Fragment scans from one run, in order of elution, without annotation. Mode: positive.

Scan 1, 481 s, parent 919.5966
++++ over 50%: 919.5966 | + up to 5%: 158.9630 216.9226 226.9523

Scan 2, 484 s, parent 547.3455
++++ over 50%: 547.3451 | + up to 5%: 283.2618 307.2642 545.4005

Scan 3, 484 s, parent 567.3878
++++ over 50%: 567.3873 | + up to 5%: 158.9635 226.9483 283.2665 287.1427

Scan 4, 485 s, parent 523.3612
++++ over 50%: 523.3604 | ++ 5 to 20%: 283.2647 | + up to 5%: 284.2671

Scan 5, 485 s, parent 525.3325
++++ over 50%: 523.3613 525.3318 | + up to 5%: 283.2636 284.2635

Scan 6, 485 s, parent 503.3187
++++ over 50%: 503.3184 | ++ 5 to 20%: 283.2632 | + up to 5%: 284.2683

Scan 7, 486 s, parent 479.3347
++++ over 50%: 479.3340 | ++ 5 to 20%: 283.2629 | + up to 5%: 80.9487 89.0588 133.0861 199.0945 284.2664

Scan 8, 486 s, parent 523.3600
++++ over 50%: 523.3608 | ++ 5 to 20%: 283.2641

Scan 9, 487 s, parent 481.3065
++++ over 50%: 481.3054 | ++ 5 to 20%: 479.3344 | + up to 5%: 283.2627 284.2682

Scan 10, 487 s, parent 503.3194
++++ over 50%: 503.3178 | + up to 5%: 90.9788 128.9526 283.2606 284.2553 501.3776

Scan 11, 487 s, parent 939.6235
++++ over 50%: 939.6227 | + up to 5%: 283.2639 284.2664

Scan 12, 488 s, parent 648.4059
++++ over 50%: 648.4052 | ++ 5 to 20%: 307.2658 | + up to 5%: 158.9609 612.9148

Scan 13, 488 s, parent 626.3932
++++ over 50%: 626.3928 | +++ 20 to 50%: 623.0329 | ++ 5 to 20%: 624.0339 | + up to 5%: 128.9537 216.9218 226.9510 309.2770 310.2841 394.9703 416.9790 456.9944 476.9977 477.9917 478.9958 541.0102 542.0090 559.0214 622.0244

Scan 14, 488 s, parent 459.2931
++++ over 50%: 459.2930 | ++ 5 to 20%: 283.2613 | + up to 5%: 457.3469

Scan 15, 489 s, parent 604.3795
++++ over 50%: 604.3790 | + up to 5%: 200.9524 309.2793 310.2781

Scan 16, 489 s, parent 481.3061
++++ over 50%: 479.3342 481.3069 | ++ 5 to 20%: 90.9773 206.8932 216.9213

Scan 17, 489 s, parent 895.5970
++++ over 50%: 895.5959 | + up to 5%: 226.9522

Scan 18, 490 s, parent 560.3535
++++ over 50%: 560.3530 | + up to 5%: 309.2787 310.2808

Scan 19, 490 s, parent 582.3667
++++ over 50%: 582.3660 | + up to 5%: 200.9531 309.2780 511.3234

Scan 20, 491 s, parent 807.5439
++++ over 50%: 807.5440

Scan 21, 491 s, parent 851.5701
++++ over 50%: 851.5710 | + up to 5%: 226.9509 310.9323 378.9139 849.5656

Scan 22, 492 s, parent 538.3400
++++ over 50%: 538.3396 | + up to 5%: 200.9527 309.2791 310.2822

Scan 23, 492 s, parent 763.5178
++++ over 50%: 763.5175

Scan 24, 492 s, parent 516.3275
++++ over 50%: 516.3261 | + up to 5%: 309.2788 310.2810

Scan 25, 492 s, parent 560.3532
++++ over 50%: 560.3526 | + up to 5%: 128.9532 133.0877 140.0679 158.9644 216.9227 309.2731 494.3180 494.8193 557.3672 558.3361

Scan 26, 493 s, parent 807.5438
++++ over 50%: 807.5463 | ++ 5 to 20%: 200.9520 | + up to 5%: 216.9207 226.9499 336.9262 719.4897 764.4749 764.8373 774.4814 774.9830 805.4975

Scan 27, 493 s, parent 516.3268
++++ over 50%: 516.3268 | + up to 5%: 309.2800

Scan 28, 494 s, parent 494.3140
++++ over 50%: 494.3124 | + up to 5%: 309.2792 310.2849

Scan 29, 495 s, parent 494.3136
++++ over 50%: 494.3127 | + up to 5%: 158.9641 309.2829 491.3125

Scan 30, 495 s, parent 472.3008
++++ over 50%: 472.3003 | + up to 5%: 64.9782 95.0867 200.9515 309.2783 310.2832

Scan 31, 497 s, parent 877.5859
++++ over 50%: 877.5857

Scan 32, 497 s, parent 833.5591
++++ over 50%: 833.5594

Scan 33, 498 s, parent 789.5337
++++ over 50%: 789.5338

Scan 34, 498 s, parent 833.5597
++++ over 50%: 833.5596 | + up to 5%: 831.5227

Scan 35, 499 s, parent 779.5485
++++ over 50%: 779.5494 | ++ 5 to 20%: 309.2794 | + up to 5%: 133.0859 310.2825

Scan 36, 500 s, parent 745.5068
++++ over 50%: 745.5073

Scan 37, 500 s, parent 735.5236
++++ over 50%: 735.5234 | + up to 5%: 309.2792

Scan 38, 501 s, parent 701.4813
++++ over 50%: 701.4811

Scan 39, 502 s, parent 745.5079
++++ over 50%: 745.5080 | + up to 5%: 158.9639 200.9521 216.9205 226.9504 307.2616 336.9269 743.4670 743.9637

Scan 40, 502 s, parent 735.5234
++++ over 50%: 735.5229 | +++ 20 to 50%: 200.9517 | ++ 5 to 20%: 216.9251 307.2619 699.4389 732.4581 732.9515 733.4991 | + up to 5%: 226.9507 699.9348 733.9570

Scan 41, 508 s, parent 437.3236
++++ over 50%: 437.3246 | +++ 20 to 50%: 435.3087 | ++ 5 to 20%: 184.8891 | + up to 5%: 128.9526

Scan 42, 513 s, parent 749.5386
++++ over 50%: 749.5383 | + up to 5%: 158.9642 200.9516 216.9242 218.9200 226.9505 352.8988 546.8663 649.4112 746.5021 747.4376 747.5373

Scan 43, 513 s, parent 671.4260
++++ over 50%: 671.4266 | +++ 20 to 50%: 200.9531 | ++ 5 to 20%: 216.9202 226.9531 311.2957 | + up to 5%: 218.9323 336.9261 651.4104 668.4125

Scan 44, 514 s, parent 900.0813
++++ over 50%: 900.0831 | ++ 5 to 20%: 158.9641 226.9518 307.2617 420.8976 | + up to 5%: 200.9554 216.9227 310.9284 336.9278 352.9094 362.9264 430.9243 556.8813 896.5572 897.5896

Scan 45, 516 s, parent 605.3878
++++ over 50%: 605.3867 | ++ 5 to 20%: 200.9514 | + up to 5%: 64.9786 90.9774 158.9644 226.9507 311.2970 336.9276 603.4469

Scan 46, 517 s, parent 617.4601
++++ over 50%: 617.4609 | ++ 5 to 20%: 540.0046 583.3724 | + up to 5%: 269.9387 289.9479 331.9528 351.9584 373.9633 393.9739 413.9781 415.9734 455.9857 457.9778 475.9958 477.9930 558.0172 583.8777 584.3744

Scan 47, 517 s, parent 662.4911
++++ over 50%: 662.4924 | ++ 5 to 20%: 81.0717 90.9776 128.9544 200.9575 226.9527 266.8502 336.9302 649.4023 659.4156 660.4476

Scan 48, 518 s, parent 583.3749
++++ over 50%: 583.3739 | + up to 5%: 184.8845 311.2947 312.3041 558.0179

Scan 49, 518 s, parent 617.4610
++++ over 50%: 617.4607 | +++ 20 to 50%: 540.0082 | ++ 5 to 20%: 393.9688 415.9732 455.9874 475.9945 477.9898 558.0179 583.3741 583.8788 | + up to 5%: 269.9377 289.9420 331.9547 333.9525 351.9575 353.9577 413.9753 584.3781

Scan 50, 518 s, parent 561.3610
++++ over 50%: 561.3609 | + up to 5%: 158.9636 184.8911 311.2943 312.3001 559.1295 559.3759 559.5172

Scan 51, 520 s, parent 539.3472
++++ over 50%: 539.3473 | + up to 5%: 90.9782 128.9538 158.9642 200.9535 226.9512 256.2614 284.2988 311.2953

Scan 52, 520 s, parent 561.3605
++++ over 50%: 561.3611 | ++ 5 to 20%: 158.9647 218.9180 226.9500 242.8398 559.1343 559.3696 559.4126 559.5259

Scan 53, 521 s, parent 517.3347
++++ over 50%: 517.3344 | + up to 5%: 184.8829 311.2961

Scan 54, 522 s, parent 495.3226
++++ over 50%: 495.3205 | + up to 5%: 90.9761 128.9530 158.9635 184.8899 311.2977 493.2328

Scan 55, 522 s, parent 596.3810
++++ over 50%: 596.3809 | ++ 5 to 20%: 200.9545 | + up to 5%: 128.9538 158.9618 311.2937 312.3256 320.8698 326.8953 337.3097 495.3134 495.8265

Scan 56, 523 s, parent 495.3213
++++ over 50%: 495.3204 | ++ 5 to 20%: 90.9769 158.9635 184.8909 | + up to 5%: 226.9526 244.8441 252.8743 311.2973

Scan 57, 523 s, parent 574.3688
++++ over 50%: 574.3674 | + up to 5%: 242.8435 252.8729 337.3105 473.3046 572.0491

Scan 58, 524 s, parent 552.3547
++++ over 50%: 552.3552 | ++ 5 to 20%: 550.6306 | + up to 5%: 90.9780 128.9543 158.9649 302.7953 337.3065

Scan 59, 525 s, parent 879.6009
++++ over 50%: 879.6003 | + up to 5%: 200.9518 226.9502

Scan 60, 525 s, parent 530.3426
++++ over 50%: 530.3414 | + up to 5%: 200.9503 337.3093

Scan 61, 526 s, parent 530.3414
++++ over 50%: 530.3422 | + up to 5%: 64.9784 158.9649 190.9221 200.9535

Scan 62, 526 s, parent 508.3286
++++ over 50%: 508.3266 | + up to 5%: 184.8884

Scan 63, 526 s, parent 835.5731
++++ over 50%: 835.5729 | + up to 5%: 158.9626 226.9509 833.5564

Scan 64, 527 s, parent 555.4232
++++ over 50%: 555.4219 | ++ 5 to 20%: 158.9640 216.9216 226.9538 | + up to 5%: 90.9770 552.3413 552.6401 552.8557 553.2656

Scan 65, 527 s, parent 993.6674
++++ over 50%: 993.6673 | + up to 5%: 158.9651 200.9498 226.9521 310.9293 337.3122 378.9146 446.9037 791.5521 792.5573

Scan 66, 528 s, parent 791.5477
++++ over 50%: 791.5466 | ++ 5 to 20%: 789.5300 | + up to 5%: 226.9512

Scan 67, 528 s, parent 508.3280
++++ over 50%: 508.3282 | ++ 5 to 20%: 158.9605 184.8833 256.2699 283.2623

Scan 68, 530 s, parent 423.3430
++++ over 50%: 423.3428 | ++ 5 to 20%: 90.9764 158.9618 184.8875 226.9523 | + up to 5%: 128.9519 216.9193

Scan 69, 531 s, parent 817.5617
++++ over 50%: 817.5611 | + up to 5%: 226.9485

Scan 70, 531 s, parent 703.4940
++++ over 50%: 703.4946 | +++ 20 to 50%: 226.9506 | ++ 5 to 20%: 158.9635 701.4854 | + up to 5%: 200.9502 294.9376 307.2636 362.8571 362.9165 680.7659 700.4418 700.7798

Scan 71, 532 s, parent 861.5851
++++ over 50%: 861.5901 | ++ 5 to 20%: 158.9624 200.9493 226.9514 | + up to 5%: 264.9220 320.8638 352.8940 456.8351 837.5311 837.8431 838.1807 842.1827 859.5531

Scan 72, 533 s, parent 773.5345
++++ over 50%: 773.5347 | + up to 5%: 226.9504

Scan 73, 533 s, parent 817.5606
++++ over 50%: 817.5609 | ++ 5 to 20%: 226.9513 793.8223 | + up to 5%: 200.9515 216.9191 218.9188 352.9110 378.9130 410.8444 465.2174 793.4894 794.1566 794.5078 798.4892 815.5358

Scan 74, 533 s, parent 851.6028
++++ over 50%: 851.6023 | + up to 5%: 174.9509 200.9541 226.9488 310.9280 329.2396 378.9119 446.8294 582.8712 808.4948 819.0250 849.5143

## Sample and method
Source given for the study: Marine Sediment
MS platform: impact
Sample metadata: extract: 50% methanol; method: C18 RP-UHPLC, positive mode, Bruker maXis Impact; material: marine reef sediment
Dataset: SEED Sediment Samples Dec 2018
Keywords: Marine Sediment, Reef, Soil
